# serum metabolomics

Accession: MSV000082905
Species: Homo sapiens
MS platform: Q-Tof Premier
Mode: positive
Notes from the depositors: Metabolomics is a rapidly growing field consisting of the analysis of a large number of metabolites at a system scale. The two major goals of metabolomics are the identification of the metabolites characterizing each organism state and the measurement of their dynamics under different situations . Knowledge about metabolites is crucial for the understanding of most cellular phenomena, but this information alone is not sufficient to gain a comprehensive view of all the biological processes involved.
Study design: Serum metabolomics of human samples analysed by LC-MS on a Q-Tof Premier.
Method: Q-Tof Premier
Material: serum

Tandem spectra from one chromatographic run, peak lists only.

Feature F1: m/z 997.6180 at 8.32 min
485.2653	173
522.3569	56
544.3380	999
545.3384	21
997.6227	166

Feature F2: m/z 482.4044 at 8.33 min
89.0620	246
133.0856	269
177.1123	167
177.1328	36
195.1311	20
213.9399	28
239.1548	32
271.9819	42
282.2759	27
283.1770	999
284.9161	22
313.2724	117
314.2795	45
454.2905	27
464.3053	83
465.3739	279
482.4028	179

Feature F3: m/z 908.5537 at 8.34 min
282.2746	27
313.2749	391
314.2759	279
393.2390	53
394.2431	28
436.2786	235
437.2856	213
454.2932	999
455.2971	938
725.4839	23
849.4432	20

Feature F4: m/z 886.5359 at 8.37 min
184.0740	999
185.0789	32
510.3571	22
545.3497	33
620.3958	27
632.3918	89
676.4104	27
676.4404	37
703.4750	99
710.4365	38
713.4196	22
728.4403	27
740.4370	22
806.5264	34
822.5092	25
827.4440	33
832.4941	59
832.5220	28
850.5348	688
851.5429	54
868.5405	816
869.5343	35

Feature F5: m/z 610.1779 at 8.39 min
73.0473	38
147.0596	47
184.0746	156
185.0714	42
221.0847	201
265.0230	36
267.0008	405
281.0526	288
284.3354	62
285.0137	35
326.9656	121
355.0692	999
371.0938	34
384.9655	29
400.9844	275
405.0861	41
415.0424	87
508.2470	118
522.3679	34
523.3627	284
577.1356	42
610.1788	529

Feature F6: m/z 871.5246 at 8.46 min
184.0741	720
185.0768	88
673.4350	23
717.4369	26
817.5060	101
817.5370	57
819.5345	22
835.5326	326
835.5750	52
852.4834	20
852.5473	32
853.5361	999
854.0120	20
854.4945	21
854.5505	52

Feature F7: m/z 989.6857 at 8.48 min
104.1084	13
184.0739	27
480.3459	283
492.3484	25
510.3559	284
511.3604	24
583.4324	6
989.6931	999

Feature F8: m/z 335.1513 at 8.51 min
122.9739	631
124.9894	288
128.9835	172
135.9819	239
136.9881	195
139.0053	200
148.9904	287
149.0244	170
151.0060	343
156.9796	473
163.0072	195
165.0232	195
167.0354	155
170.9959	999
177.0201	260
182.9947	228
185.0109	515
194.9977	159
223.0241	167
225.0437	529
279.0913	336
335.1488	228

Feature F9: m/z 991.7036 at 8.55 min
104.1078	32
184.0732	34
482.3601	639
483.3619	15
492.3451	28
510.3554	302
585.4566	20
613.4506	17
991.7048	999

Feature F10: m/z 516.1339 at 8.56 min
86.0970	48
104.1100	212
124.9993	591
127.0027	117
166.0559	134
184.0751	999
185.0748	708

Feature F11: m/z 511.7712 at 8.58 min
86.0984	69
104.1085	239
105.1115	60
125.0006	101
166.0636	25
184.0746	999
185.0776	261
328.2956	42
493.3503	269
494.3497	27

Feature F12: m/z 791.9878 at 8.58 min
104.1075	170
184.0734	573
281.0404	62
282.0117	58
284.2994	56
438.2947	67
492.3421	135
493.3420	65
508.2569	57
508.3760	646
509.3775	81
510.3571	999
511.3549	198
512.3650	102
564.2629	104
564.2961	94
565.3029	57
566.2917	129
667.3816	96
668.3785	45
669.3615	96
669.3788	117
